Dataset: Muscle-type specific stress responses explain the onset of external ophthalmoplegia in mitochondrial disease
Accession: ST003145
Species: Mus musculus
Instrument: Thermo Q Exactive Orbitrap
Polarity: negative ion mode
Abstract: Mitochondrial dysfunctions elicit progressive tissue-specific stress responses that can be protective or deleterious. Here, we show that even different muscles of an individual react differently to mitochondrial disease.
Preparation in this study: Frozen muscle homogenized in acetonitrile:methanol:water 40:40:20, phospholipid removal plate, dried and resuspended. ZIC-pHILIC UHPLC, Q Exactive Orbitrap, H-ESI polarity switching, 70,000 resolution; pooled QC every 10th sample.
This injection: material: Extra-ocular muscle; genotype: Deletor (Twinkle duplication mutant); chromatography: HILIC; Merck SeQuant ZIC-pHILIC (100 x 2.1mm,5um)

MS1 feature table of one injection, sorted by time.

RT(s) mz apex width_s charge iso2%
529 61.006 4.6e6 8 - -
529 179.056 5.2e5 27 - -
530 61.006 4.7e6 7 - -
530 205.083 2.8e5 8 - -
530 60.021 2.6e5 97 - -
530 103.041 2.0e5 25 - -
531 102.056 3.6e5 19 - -
531 119.035 2.0e5 20 - -
532 254.015 2.5e5 25 - -
532 72.009 1.7e5 12 - -
533 116.072 4.5e6 6 - -
533 165.041 3.1e5 39 - -
534 243.062 8.3e5 14 - -
537 149.046 2.5e5 20 - -
538 217.108 2.6e5 11 - -
538 241.217 1.3e5 6 - -
540 61.006 5.0e6 5 - -
540 296.074 2.2e5 14 - -
543 166.054 1.7e6 79 - -
543 143.046 3.6e5 8 - -
543 297.243 1.6e5 16 - -
545 88.041 4.7e5 48 - -
545 784.153 3.4e5 14 - -
545 215.092 3.3e5 19 - -
545 270.946 2.5e5 20 - -
546 60.981 3.3e6 7 - -
546 233.078 7.8e5 14 - -
546 391.571 4.7e5 11 - -
546 315.002 3.7e5 18 - -
546 425.105 3.0e5 13 - -
547 313.004 3.5e5 13 - -
548 140.919 4.2e5 18 - -
548 240.040 4.2e5 15 - -
548 352.064 2.9e5 8 - -
548 272.944 2.6e5 20 - -
548 128.072 2.0e5 13 - -
551 130.087 9.1e5 37 - -
551 78.919 8.2e5 16 - -
551 80.917 7.4e5 15 - -
551 142.917 3.7e5 18 - -
